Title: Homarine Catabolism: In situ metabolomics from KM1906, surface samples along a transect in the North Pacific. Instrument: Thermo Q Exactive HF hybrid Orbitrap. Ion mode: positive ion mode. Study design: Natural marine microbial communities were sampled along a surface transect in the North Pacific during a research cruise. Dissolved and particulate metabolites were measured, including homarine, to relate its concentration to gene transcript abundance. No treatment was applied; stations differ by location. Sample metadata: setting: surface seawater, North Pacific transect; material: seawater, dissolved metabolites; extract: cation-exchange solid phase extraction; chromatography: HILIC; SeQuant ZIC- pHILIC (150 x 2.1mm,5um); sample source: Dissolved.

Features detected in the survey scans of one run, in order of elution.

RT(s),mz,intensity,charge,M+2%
619,274.932,1.9e4,-,-
619,102.067,1.6e4,-,-
620,149.063,1.6e4,-,-
622,107.967,3.4e4,-,-
622,267.002,2.3e4,-,-
622,314.147,1.9e4,-,-
622,392.960,1.8e4,-,-
622,261.144,1.7e4,-,-
622,139.075,1.7e4,-,-
622,141.983,1.6e4,-,-
622,384.359,1.6e4,-,-
622,142.996,1.6e4,-,-
623,164.029,3.1e4,-,-
623,174.994,2.7e4,-,-
623,227.279,1.9e4,-,-
623,272.143,1.9e4,-,-
623,241.003,1.8e4,-,-
623,360.852,1.8e4,-,-
623,183.102,1.8e4,-,-
623,319.930,1.5e4,-,-
623,73.077,5.4e4,-,-
623,102.055,2.4e4,-,-
623,242.045,1.7e4,-,-
623,180.102,1.6e4,-,-
624,104.107,5.2e4,-,-
624,316.188,4.0e4,-,-
624,274.894,1.8e4,-,-
624,322.867,1.7e4,-,-
624,270.012,1.6e4,-,-
624,222.950,1.5e4,-,-
625,74.061,6.4e4,-,-
625,476.891,1.9e4,-,-
626,178.123,2.6e4,-,-
626,203.103,2.6e4,-,-
626,291.994,1.9e4,-,-
626,208.022,1.8e4,-,-
626,630.848,1.7e4,-,-
626,223.038,1.6e4,-,-
626,220.925,1.5e4,-,-
626,145.097,1.5e4,-,-
627,124.099,1.7e4,-,-
627,375.887,1.7e4,-,-
627,176.128,1.6e4,-,-
627,159.065,1.6e4,-,-
627,130.123,1.5e4,-,-
628,185.117,1.9e4,-,-
628,480.862,1.6e4,-,-
628,354.939,1.5e4,-,-
628,105.070,1.5e4,-,-
629,384.358,2.0e4,-,-
629,164.981,1.6e4,-,-
630,176.092,5.9e4,-,-
630,191.128,1.9e4,-,-
630,117.103,1.9e4,-,-
630,136.112,1.7e4,-,-
630,155.043,1.6e4,-,-
631,574.853,2.4e4,-,-
631,360.324,1.9e4,-,-
631,460.855,1.7e4,-,-
631,417.847,1.6e4,-,-
631,188.128,1.6e4,-,-
631,416.373,1.5e4,-,-
631,316.955,1.5e4,-,-
631,157.097,1.5e4,-,-
631,142.996,1.5e4,-,-
633,340.348,1.7e4,-,-
634,399.109,1.6e4,-,-
634,71.050,1.6e4,-,-
636,183.161,2.9e4,-,-
636,356.280,2.0e4,-,-
636,294.877,1.8e4,-,-
636,122.007,1.6e4,-,-
637,216.096,4.4e4,-,-
637,154.025,2.1e4,-,-
637,396.395,1.9e4,-,-
637,66.035,1.8e4,-,-
637,553.871,1.6e4,-,-
637,121.101,1.5e4,-,-
637,249.013,1.5e4,-,-
638,214.003,5.3e4,-,-
638,171.074,4.8e4,-,-
638,171.102,2.1e4,-,-
638,130.134,1.8e4,-,-
638,198.128,1.7e4,-,-
638,366.109,1.7e4,-,-
638,153.077,1.6e4,-,-
638,106.052,1.6e4,-,-
639,129.041,2.7e4,-,-
639,274.932,1.9e4,-,-
639,86.097,1.6e4,-,-
639,447.979,1.5e4,-,-
639,146.092,2.4e4,-,-
639,325.033,1.9e4,-,-
639,89.060,1.7e4,-,-
640,381.298,1.7e4,-,-
641,147.074,3.2e4,-,-
641,279.975,2.1e4,-,-
641,107.061,1.7e4,-,-
642,369.958,2.0e4,-,-
642,189.985,1.9e4,-,-
642,288.290,1.8e4,-,-
642,385.099,1.7e4,-,-
642,89.035,1.5e4,-,-
642,112.095,1.5e4,-,-
643,215.037,3.3e4,-,-
643,529.928,2.1e4,-,-
643,159.065,1.6e4,-,-
643,227.281,1.6e4,-,-
643,192.123,1.6e4,-,-
644,252.144,3.3e4,-,-
644,392.960,1.6e4,-,-
645,607.905,1.5e4,-,-
646,176.007,1.8e4,-,-
648,216.097,3.3e4,-,-
648,368.098,1.6e4,-,-
649,230.916,1.7e4,-,-
649,130.065,1.7e4,-,-
649,256.059,1.6e4,-,-
649,204.123,1.4e4,-,-
650,158.077,6.1e4,-,-
650,398.913,2.3e4,-,-
650,92.071,1.9e4,-,-
650,574.853,1.8e4,-,-
650,416.374,1.6e4,-,-
650,66.035,1.5e4,-,-
651,196.976,2.5e4,-,-
651,354.939,1.8e4,-,-
651,225.087,1.8e4,-,-
651,89.060,1.7e4,-,-
651,476.891,1.7e4,-,-
651,197.096,1.6e4,-,-
652,110.072,6.6e4,-,-
652,343.054,4.4e4,-,-
652,358.201,2.1e4,-,-
653,332.985,3.1e4,-,-
653,179.056,2.7e4,-,-
653,134.019,2.1e4,-,-
653,191.111,1.9e4,-,-
653,126.091,1.5e4,-,-
654,188.128,1.8e4,-,-
655,179.074,5.3e4,-,-
655,340.348,2.0e4,-,-
655,102.067,1.8e4,-,-
655,171.051,5.2e4,-,-
655,84.058,2.7e4,-,-
655,212.040,2.6e4,-,-
655,75.094,1.9e4,-,-
656,245.113,4.0e4,-,-
656,134.100,3.6e4,-,-
656,213.074,3.3e4,-,-
656,243.002,1.9e4,-,-
656,106.972,1.7e4,-,-
656,243.109,1.7e4,-,-
657,177.030,4.0e4,-,-
657,360.324,1.8e4,-,-
657,416.861,1.5e4,-,-
659,60.058,5.7e4,-,-
659,256.165,1.6e4,-,-
660,69.045,3.4e4,-,-
660,114.067,2.7e4,-,-
660,107.061,2.4e4,-,-
660,123.055,2.1e4,-,-
660,73.040,2.1e4,-,-
660,133.074,1.9e4,-,-
660,106.066,1.9e4,-,-
660,452.881,1.8e4,-,-
660,86.097,1.8e4,-,-
661,112.095,2.0e4,-,-
661,392.961,1.8e4,-,-
661,111.117,1.7e4,-,-
661,212.165,1.6e4,-,-
661,195.088,1.6e4,-,-
662,417.847,1.8e4,-,-
662,460.855,1.8e4,-,-
662,124.051,1.7e4,-,-
662,202.180,1.7e4,-,-
662,447.347,1.6e4,-,-
663,303.119,3.2e4,-,-
663,125.082,2.5e4,-,-
663,384.403,1.8e4,-,-
663,66.035,1.6e4,-,-
664,89.060,1.8e4,-,-
664,136.062,1.8e4,-,-
664,99.067,1.6e4,-,-
665,335.978,4.7e4,-,-
665,574.853,1.9e4,-,-
665,234.134,1.9e4,-,-
665,480.862,1.8e4,-,-
665,142.948,1.6e4,-,-
665,130.123,1.6e4,-,-
665,72.045,1.5e4,-,-
666,209.048,5.0e4,-,-
666,101.108,3.8e4,-,-
666,479.864,2.5e4,-,-
666,294.877,1.9e4,-,-
666,136.076,1.6e4,-,-
666,272.143,1.5e4,-,-
667,105.043,6.7e4,-,-
668,129.066,3.6e4,-,-
668,151.062,2.1e4,-,-
668,106.053,1.6e4,-,-
668,274.894,2.0e4,-,-
668,102.067,1.5e4,-,-
669,194.045,4.6e4,-,-
669,210.998,3.2e4,-,-
669,161.009,2.7e4,-,-
669,322.081,2.0e4,-,-
669,98.060,1.6e4,-,-
670,304.900,2.0e4,-,-
670,124.042,1.5e4,-,-
671,139.027,5.7e4,-,-
671,191.040,2.3e4,-,-
671,217.004,1.6e4,-,-
671,413.872,1.6e4,-,-
671,210.197,1.6e4,-,-
671,216.160,1.5e4,-,-
672,295.144,4.0e4,-,-
672,238.986,2.0e4,-,-
673,322.867,2.2e4,-,-
674,299.096,3.3e4,-,-
674,148.080,2.8e4,-,-
674,144.081,1.8e4,-,-
674,357.098,1.7e4,-,-
675,169.058,7.3e4,-,-
675,206.102,4.9e4,-,-
675,180.102,1.5e4,-,-
676,84.045,6.5e4,-,-
676,177.025,1.8e4,-,-
676,318.896,1.7e4,-,-
676,294.140,1.6e4,-,-
677,227.279,2.1e4,-,-
677,159.065,1.5e4,-,-
678,133.061,4.9e4,-,-
678,129.077,1.7e4,-,-
678,356.280,1.6e4,-,-
678,171.076,1.6e4,-,-
679,153.077,2.0e4,-,-
679,140.107,1.5e4,-,-
681,138.091,1.5e4,-,-
682,155.043,6.5e4,-,-
682,204.087,1.6e4,-,-
682,174.112,1.6e4,-,-
682,185.117,1.5e4,-,-
682,191.128,1.5e4,-,-
682,136.076,1.5e4,-,-
683,384.403,1.8e4,-,-
683,340.348,1.7e4,-,-
683,416.051,2.1e4,-,-
683,420.332,2.0e4,-,-
683,412.993,1.7e4,-,-
683,476.891,1.7e4,-,-
684,432.033,7.0e4,1,-
684,419.001,5.1e4,-,-
684,648.962,2.6e4,-,-
684,749.068,2.3e4,-,-
684,476.000,2.2e4,-,-
684,120.066,1.9e4,-,-
684,252.046,1.7e4,-,-
685,355.060,5.5e4,-,-
685,454.017,5.4e4,-,-
685,530.992,4.8e4,-,-
685,374.040,3.0e4,-,-
685,430.996,2.4e4,-,-
685,496.979,1.6e4,-,-
685,217.004,1.5e4,-,-
685,652.933,1.5e4,-,-
686,430.036,1.8e4,-,-
686,436.342,1.7e4,-,-
687,634.966,3.8e4,-,-
687,765.071,2.2e4,-,-
687,391.012,2.2e4,-,-
687,189.087,1.6e4,-,-
687,121.101,1.5e4,-,-
688,60.058,5.2e4,-,-
688,705.104,3.5e4,-,-
688,727.086,3.3e4,-,-
688,570.985,2.5e4,-,-
688,384.358,1.7e4,-,-
688,656.948,1.7e4,-,-
688,172.097,1.5e4,-,-
689,556.989,3.2e4,-,-
690,398.023,3.1e4,-,-
690,360.150,2.6e4,-,-
690,183.102,1.8e4,-,-
690,142.996,1.5e4,-,-
690,136.112,1.5e4,-,-
691,140.037,2.0e4,-,-
691,377.043,2.0e4,-,-
692,179.064,1.6e4,-,-
693,130.065,1.5e4,-,-
694,191.111,1.7e4,-,-
694,107.061,1.7e4,-,-
694,209.153,1.5e4,-,-
695,161.128,2.4e4,-,-
695,72.045,1.8e4,-,-
695,188.128,1.7e4,-,-
695,227.275,1.6e4,-,-
696,103.051,3.2e4,-,-
696,374.853,2.0e4,-,-
696,166.050,1.9e4,-,-
696,210.196,1.5e4,-,-
697,88.040,1.5e4,-,-
698,117.066,3.7e4,-,-
698,89.060,1.7e4,-,-
698,356.280,1.6e4,-,-
698,208.934,1.5e4,-,-
699,191.128,1.5e4,-,-
699,299.943,1.4e4,-,-
700,183.040,2.0e4,-,-
701,338.870,4.9e4,-,-
701,360.324,1.7e4,-,-
701,253.946,1.5e4,-,-
701,150.014,6.1e4,-,-
701,60.058,5.2e4,-,-
701,158.118,1.7e4,-,-
701,80.948,1.6e4,-,-
703,128.107,1.8e4,-,-
703,381.880,1.5e4,-,-
704,652.831,1.5e4,-,-
705,238.986,1.8e4,-,-
705,314.147,1.6e4,-,-
705,256.165,1.5e4,-,-
706,120.003,3.3e4,-,-
706,227.277,1.8e4,-,-
706,106.065,1.7e4,-,-
706,157.122,1.6e4,-,-
708,136.063,1.7e4,-,-
709,416.847,5.8e4,-,-
709,95.019,1.9e4,-,-
709,357.099,1.7e4,-,-
709,105.070,1.7e4,-,-
709,215.164,1.5e4,-,-
710,294.972,5.6e4,-,-
710,300.977,2.7e4,-,-
710,71.050,1.7e4,-,-
710,536.781,1.7e4,-,-
710,340.348,1.7e4,-,-
710,319.930,1.6e4,-,-
710,107.061,1.5e4,-,-
710,127.112,1.5e4,-,-
710,185.117,1.4e4,-,-
711,141.074,2.2e4,-,-
711,354.939,2.1e4,-,-
712,553.871,1.8e4,-,-
712,97.051,1.4e4,-,-
713,277.098,3.0e4,-,-
714,84.045,4.9e4,-,-
714,278.995,2.8e4,-,-
714,274.932,2.3e4,-,-
714,99.067,1.8e4,-,-
714,214.006,1.7e4,-,-
715,220.925,2.6e4,-,-
715,246.099,1.6e4,-,-
715,142.948,1.6e4,-,-
715,116.053,1.5e4,-,-
716,130.050,6.7e4,-,-
716,154.074,6.6e4,-,-
716,352.909,4.4e4,-,-
716,438.829,3.5e4,-,-
716,556.843,3.2e4,-,-
716,357.880,2.7e4,-,-
716,574.853,2.1e4,-,-
716,380.859,1.9e4,-,-
716,369.135,1.8e4,-,-
716,89.055,1.7e4,-,-
716,136.076,1.6e4,-,-
716,192.024,5.9e4,-,-
716,399.891,5.3e4,-,-
716,322.867,2.1e4,-,-
716,115.087,1.9e4,-,-
716,151.097,1.9e4,-,-
716,201.033,1.8e4,-,-
716,334.090,1.6e4,-,-
716,476.814,1.5e4,-,-
717,275.928,4.4e4,-,-
717,279.903,3.8e4,-,-
717,477.869,2.5e4,-,-
717,473.897,2.3e4,-,-
717,102.055,2.1e4,-,-
717,93.070,1.7e4,-,-
717,314.887,1.6e4,-,-
718,124.041,2.2e4,-,-
718,106.972,2.0e4,-,-
718,381.298,1.6e4,-,-
719,120.972,1.9e4,-,-
719,111.117,1.5e4,-,-
720,60.058,5.6e4,-,-
720,112.095,2.1e4,-,-
720,318.896,2.0e4,-,-
720,174.113,1.9e4,-,-
720,195.088,1.8e4,-,-
720,261.952,1.8e4,-,-
720,288.290,1.7e4,-,-
720,183.975,1.6e4,-,-
720,630.848,1.6e4,-,-
722,480.862,2.0e4,-,-
722,381.880,1.7e4,-,-
722,73.040,1.6e4,-,-
722,186.953,1.6e4,-,-
723,198.085,3.9e4,-,-
